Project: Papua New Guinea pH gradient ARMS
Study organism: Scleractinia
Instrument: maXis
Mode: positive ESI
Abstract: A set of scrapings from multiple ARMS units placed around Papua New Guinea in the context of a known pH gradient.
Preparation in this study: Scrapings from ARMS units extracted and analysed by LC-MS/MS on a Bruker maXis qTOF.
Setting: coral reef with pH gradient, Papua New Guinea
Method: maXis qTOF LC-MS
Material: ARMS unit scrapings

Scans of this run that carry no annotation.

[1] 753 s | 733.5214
130.030 110
159.017 259
160.022 128
221.959 105
227.027 745
230.047 166
266.043 176
284.987 115
295.046 166
309.271 118
325.131 110
336.853 141
337.050 130
351.349 128
363.050 291
371.379 115
417.026 118
421.010 105
427.016 115
431.055 487
432.060 156
433.022 123
460.518 113
489.036 120
495.028 128
499.078 356
567.074 236
646.729 113
663.760 141
665.737 999
665.846 161
666.743 585
667.748 146
668.796 176
690.776 113
731.792 156

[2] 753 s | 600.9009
119.122 80
149.184 116
151.181 122
159.017 352
161.021 77
167.195 101
227.026 999
229.742 107
271.061 112
295.039 445
296.039 110
297.044 84
299.333 73
315.159 116
329.318 75
337.047 75
363.044 496
364.058 94
369.134 123
395.012 82
431.060 458
433.071 75
463.317 94
465.370 73
499.079 86
500.085 94
511.568 84
533.117 118
559.334 90
563.197 75
565.618 105
567.083 170
568.082 94
598.506 77
598.574 80
598.691 75

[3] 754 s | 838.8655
150.182 43
159.016 100
173.145 39
227.026 596
228.029 98
266.054 48
294.753 32
295.040 195
295.071 43
301.310 37
362.346 32
363.048 533
364.050 148
365.054 77
431.059 999
431.119 45
432.059 100
433.072 78
435.676 32
438.990 37
499.070 403
500.060 35
501.066 38
567.087 198
569.097 36
635.088 89
636.071 32
636.272 44
667.397 35
695.082 32
699.834 41
702.813 33
703.093 67
704.856 38
770.878 32
835.786 34

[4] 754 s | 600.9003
91.009 115
95.118 110
130.025 115
159.014 270
174.192 121
193.145 137
206.245 79
207.250 153
218.223 99
227.024 999
228.029 123
229.019 130
231.247 79
244.023 121
266.047 117
281.319 94
295.037 189
296.037 88
350.282 105
363.050 909
364.045 97
391.302 112
396.184 97
431.058 303
433.058 97
465.533 101
483.566 123
493.346 97
499.068 157
499.085 119
501.088 168
561.723 81
563.073 97
567.085 94
567.769 105
568.069 105

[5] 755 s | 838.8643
159.017 85
159.962 44
160.022 33
189.113 37
227.026 587
228.030 29
245.007 32
263.314 33
266.058 33
272.196 37
295.035 72
295.081 63
363.046 510
363.095 41
364.048 36
430.915 31
431.057 999
431.224 32
432.135 30
435.074 35
481.398 37
499.069 375
500.071 122
536.583 33
537.556 45
567.082 204
635.097 38
637.714 39
670.291 49
696.053 30
704.085 32
705.660 30
767.893 35
771.901 42
772.113 31
787.862 33

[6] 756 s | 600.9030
150.182 52
159.017 201
165.180 55
167.199 52
201.010 67
205.229 73
227.027 999
228.028 218
229.854 52
258.012 57
283.299 61
295.032 71
309.355 82
325.170 59
327.001 55
329.004 49
332.349 73
339.305 50
355.018 69
363.046 276
364.054 124
431.056 416
464.314 75
470.554 52
499.070 82
500.067 81
501.078 52
531.197 54
534.588 74
535.587 48
558.736 71
567.082 115
569.672 55
579.813 91
597.780 69
598.627 49

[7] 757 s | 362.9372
91.007 195
123.086 180
146.160 222
147.949 96
159.015 999
160.030 231
191.133 120
227.025 657
228.029 87
230.138 243
230.785 135
231.135 132
232.132 156
240.129 195
305.335 135
360.716 48
361.385 87

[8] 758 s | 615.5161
143.143 261
163.205 663
165.176 290
195.166 318
201.021 430
205.088 318
227.022 971
231.013 299
269.029 402
273.080 252
280.268 532
295.231 355
303.337 364
304.347 374
324.076 318
335.383 420
337.389 999
340.662 234
354.189 206
391.243 504
428.662 280
431.052 374
478.067 327
482.180 327
545.687 411
547.665 252
549.712 458
576.640 280
577.596 364
594.107 243
596.764 420
598.501 177
606.362 224
610.595 177
613.540 411
613.757 299

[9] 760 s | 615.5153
149.073 999
150.077 936
159.015 263
207.215 500
227.029 309
232.293 400
273.009 363
273.265 581
279.337 372
285.280 536
294.351 581
305.096 536
328.280 363
343.244 372
343.336 400
345.250 500
351.301 545
372.297 390
375.345 472
388.136 390
397.058 291
399.298 400
410.210 381
413.228 354
457.288 245
477.030 427
488.356 254
525.016 354
568.422 272
577.762 336
581.668 309
600.736 418
612.507 309
612.733 381
613.547 245
613.700 327

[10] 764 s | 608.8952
145.126 201
151.135 216
153.153 170
200.986 897
201.199 231
226.989 779
228.992 216
232.939 197
242.967 227
266.009 522
267.013 174
271.051 166
327.286 170
336.985 999
337.982 170
339.006 197
346.330 185
362.985 220
364.976 227
391.354 163
402.006 185
404.990 254
430.990 269
447.984 379
449.985 163
470.007 220
472.999 363
473.455 170
498.978 170
515.994 189
537.919 208
559.349 163
566.523 174
570.965 166
606.645 174
606.692 170

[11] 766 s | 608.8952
106.991 158
130.033 132
143.140 123
159.021 192
160.026 176
198.063 217
201.022 999
224.230 205
227.033 734
243.013 151
244.017 154
244.038 129
246.876 113
266.056 312
267.063 139
269.036 170
271.071 180
272.081 129
295.037 120
337.050 180
340.038 145
341.149 164
343.366 211
363.064 211
363.227 135
380.053 154
407.281 120
431.073 123
448.060 151
474.156 183
539.625 120
578.107 117
605.513 123
606.624 164
606.729 302
606.773 129

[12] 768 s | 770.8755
115.062 18
159.013 145
170.066 17
227.022 999
228.028 46
229.023 29
274.951 19
295.033 144
296.046 32
297.033 18
307.100 19
337.022 21
363.043 582
364.044 43
365.047 18
431.052 410
431.462 17
432.056 46
433.062 59
438.500 17
495.282 18
499.063 114
499.539 20
501.062 18
569.076 17
630.353 18
635.096 30
635.676 19
637.707 18
659.273 24
671.741 17
702.771 22
703.089 47
705.119 19
768.015 18
768.812 24

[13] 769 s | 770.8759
90.999 23
159.002 152
227.005 999
228.011 39
229.009 58
241.149 25
242.976 24
267.021 35
295.009 148
363.015 748
364.019 25
431.020 413
431.109 27
433.023 65
488.979 23
499.030 76
500.027 42
501.026 24
566.941 23
567.027 44
567.125 25
568.029 30
568.078 25
575.255 28
583.034 26
606.048 25
631.555 25
632.716 26
635.050 60
637.680 35
648.652 26
661.520 28
693.049 31
703.552 28
737.644 25
768.851 24

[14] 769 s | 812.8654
150.163 999
151.170 184
159.008 198
173.117 173
200.998 260
216.968 177
227.008 238
241.264 216
266.027 357
269.032 177
337.020 231
363.019 285
364.017 159
378.979 162
429.474 159
431.017 198
432.010 180
448.051 191
470.041 170
473.017 285
475.061 195
499.027 260
538.037 368
541.014 487
543.018 184
567.097 227
584.024 209
609.046 170
611.021 177
614.998 170
638.668 173
677.037 202
678.040 224
744.770 166
746.711 173
810.904 227

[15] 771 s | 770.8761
100.135 24
131.019 29
151.171 22
159.000 86
190.872 19
227.003 999
228.009 58
283.040 20
295.006 102
296.012 19
297.018 18
316.273 21
356.271 18
363.013 568
364.016 38
365.016 38
431.016 298
432.021 39
434.301 27
499.021 81
500.027 35
505.006 19
520.565 18
567.021 40
569.047 20
569.156 18
572.008 24
637.669 20
638.678 19
700.561 21
701.726 22
703.042 21
705.691 21
767.686 24
767.758 26
768.817 20

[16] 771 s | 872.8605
91.000 135
150.165 135
159.000 302
227.004 999
228.017 132
295.008 299
363.014 364
363.096 129
402.026 176
403.356 192
431.016 361
432.013 157
433.064 135
453.244 141
462.987 138
465.101 132
499.012 204
567.036 214
569.009 226
592.400 119
635.014 311
638.698 141
651.026 126
670.199 163
674.049 160
703.036 198
704.034 157
771.050 129
792.328 119
839.091 129
840.008 126
868.935 138
869.786 132
869.933 204
870.764 245
870.873 157

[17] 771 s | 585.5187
106.976 317
129.086 245
158.999 359
161.933 203
198.019 353
200.998 221
227.002 999
228.000 257
242.977 335
243.994 233
244.061 132
264.991 263
266.021 473
266.044 185
282.003 197
310.369 221
311.011 269
312.001 311
329.206 275
329.308 257
337.008 389
353.141 257
363.023 215
365.021 227
366.445 149
424.965 203
431.030 431
466.321 335
495.932 233
507.981 275
519.412 149
519.476 305
538.404 203
544.678 365
577.238 155
583.612 442

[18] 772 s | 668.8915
159.008 97
161.012 79
163.184 110
227.018 999
269.029 82
295.021 137
296.021 97
310.081 99
310.990 99
312.016 99
317.255 81
337.033 81
347.112 103
363.032 594
364.040 143
391.373 81
402.061 88
403.391 105
430.097 81
431.043 719
432.035 108
465.042 117
487.125 82
499.050 394
525.990 77
534.999 88
557.975 86
567.062 367
568.053 92
569.583 106
627.232 84
635.062 198
653.798 77
665.742 198
666.574 86
666.809 81

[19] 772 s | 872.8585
159.013 169
217.230 241
227.016 830
228.016 208
249.221 158
295.021 191
296.017 144
363.032 999
367.270 140
431.048 442
465.995 144
473.051 172
476.413 137
532.406 194
567.063 262
584.058 144
585.251 187
592.463 165
634.784 187
635.070 262
641.328 144
645.928 162
703.071 417
734.677 158
771.074 331
772.077 194
773.100 144
787.830 144
805.911 140
815.171 183
839.070 162
839.087 158
845.367 151
869.861 187
869.904 169
870.961 212

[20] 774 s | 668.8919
91.008 71
159.013 279
159.045 124
227.022 999
228.025 66
229.046 85
242.996 63
258.012 90
281.343 69
295.024 121
327.061 87
327.090 70
340.413 80
363.041 249
364.040 124
365.066 76
431.057 363
432.054 73
465.996 76
466.688 85
499.068 187
501.068 63
567.067 194
603.698 87
631.585 83
635.084 127
635.160 67
637.097 76
648.845 92
650.837 67
651.831 71
665.725 74
665.769 108
665.828 74
666.755 168
668.886 73

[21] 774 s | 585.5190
106.988 168
130.029 143
151.182 86
153.149 109
159.014 222
160.018 91
175.161 126
176.018 94
201.008 116
227.024 999
228.028 222
235.206 116
238.164 72
243.005 104
244.019 237
245.004 99
245.188 94
249.247 109
266.052 131
295.034 64
295.249 109
305.335 86
327.180 91
335.087 74
337.034 229
403.435 81
415.438 106
420.990 86
481.388 94
482.966 160
517.626 116
547.397 121
550.503 163
582.652 96
583.681 118
583.743 116

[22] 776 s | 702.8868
91.005 15
91.092 16
159.016 196
174.993 16
227.025 999
228.029 48
228.202 12
228.939 17
229.025 34
243.009 12
253.988 13
268.066 12
295.033 160
322.275 12
363.046 302
364.051 32
384.373 12
392.447 15
425.698 15
431.055 138
431.136 15
432.056 43
433.048 12
443.520 12
486.536 14
499.065 58
559.044 13
567.084 12
568.084 13
585.682 12
615.652 12
618.788 12
632.772 13
635.108 18
637.706 21
643.803 16

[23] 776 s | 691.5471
140.108 133
159.014 495
201.019 260
216.991 293
227.026 999
244.261 143
266.044 205
277.030 192
284.994 146
285.022 137
295.032 169
337.038 218
341.410 309
349.015 166
351.276 179
351.354 322
353.014 166
353.226 166
355.253 156
363.056 254
385.389 133
386.397 156
402.077 166
405.046 482
419.438 146
431.062 241
432.071 146
470.081 146
473.061 159
489.553 169
541.068 166
567.059 172
611.096 133
648.539 150
688.847 283
689.855 325

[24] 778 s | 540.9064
109.138 192
121.140 131
123.159 163
130.030 473
131.030 104
134.025 118
134.061 160
135.045 195
151.198 107
156.150 123
157.154 307
159.016 267
169.155 102
171.178 171
174.197 134
175.210 174
183.179 120
201.019 999
201.219 118
204.246 144
209.202 136
222.041 91
227.023 574
243.007 174
243.103 134
255.297 134
257.308 187
266.048 166
333.078 136
380.051 96
418.999 99
448.048 96
483.132 147
537.795 107
538.474 110
538.777 224

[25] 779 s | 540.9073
94.107 91
106.980 123
108.991 87
109.138 105
119.124 141
130.030 242
143.129 103
147.168 85
148.164 107
149.955 91
159.014 208
161.183 87
171.168 99
174.992 89
185.192 125
186.204 129
199.045 121
201.019 999
211.220 97
222.039 101
227.025 506
229.031 89
231.138 91
240.041 127
243.001 85
243.284 103
266.044 139
298.119 101
311.028 111
321.280 113
356.257 89
395.297 97
520.751 93
537.814 119
538.697 99
538.766 266

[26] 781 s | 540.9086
121.145 187
130.033 107
133.036 105
135.053 160
147.166 105
159.022 446
161.192 182
183.176 143
187.214 113
198.044 110
199.081 201
201.025 999
201.185 66
203.180 85
222.051 121
227.034 355
229.046 151
239.206 63
244.034 272
244.061 198
253.286 127
266.061 220
271.075 162
293.242 135
305.075 69
337.085 157
363.062 173
376.064 83
415.292 116
429.970 173
475.955 113
533.923 69
537.814 118
538.797 151
538.814 132
539.055 72

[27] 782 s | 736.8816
88.939 89
159.033 107
175.035 86
227.052 999
266.103 64
293.281 57
295.066 159
363.088 534
364.085 99
365.189 66
365.387 60
423.075 86
425.234 65
431.107 571
432.105 111
463.071 65
463.281 65
499.127 169
500.132 117
531.288 69
567.150 197
568.145 117
576.111 65
599.114 61
602.799 59
602.846 66
603.787 77
635.157 135
642.717 73
653.195 81
661.126 60
665.827 90
667.896 81
679.203 60
703.174 235
703.224 108

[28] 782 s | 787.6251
148.074 320
159.036 590
227.050 999
228.060 232
243.033 431
244.049 337
267.088 304
310.115 254
311.058 452
327.047 265
363.085 728
367.059 282
376.088 282
379.082 464
380.078 872
382.095 265
399.424 243
402.134 259
403.123 320
431.107 436
445.444 270
447.092 634
448.107 524
470.130 442
473.119 452
479.518 254
499.122 728
515.188 237
522.816 243
557.096 265
599.225 243
631.242 248
635.169 254
697.850 320
729.408 276
775.167 232

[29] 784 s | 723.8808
130.053 198
159.048 300
201.056 211
220.209 152
227.071 999
243.052 148
295.089 250
299.061 224
301.977 158
337.105 277
339.151 171
363.111 343
367.094 158
369.382 162
380.113 155
405.117 290
405.151 142
405.227 211
406.186 145
431.138 284
454.093 211
473.140 185
499.156 237
516.143 165
523.227 155
535.566 204
541.167 468
567.196 175
635.222 145
658.939 178
659.854 178
675.336 171
680.202 152
685.804 241
686.801 165
721.926 343

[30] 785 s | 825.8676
159.036 139
173.161 145
201.038 407
227.056 999
229.052 139
231.042 132
259.026 151
266.084 135
295.072 173
337.073 132
363.086 280
405.096 221
427.405 129
431.119 240
474.177 161
475.126 189
487.187 202
489.088 132
499.125 340
541.144 151
557.113 362
559.110 195
567.148 189
609.148 148
616.778 167
625.120 271
683.366 145
693.134 183
703.198 321
742.200 164
744.216 135
746.199 135
771.205 249
810.238 145
814.587 199
824.080 139
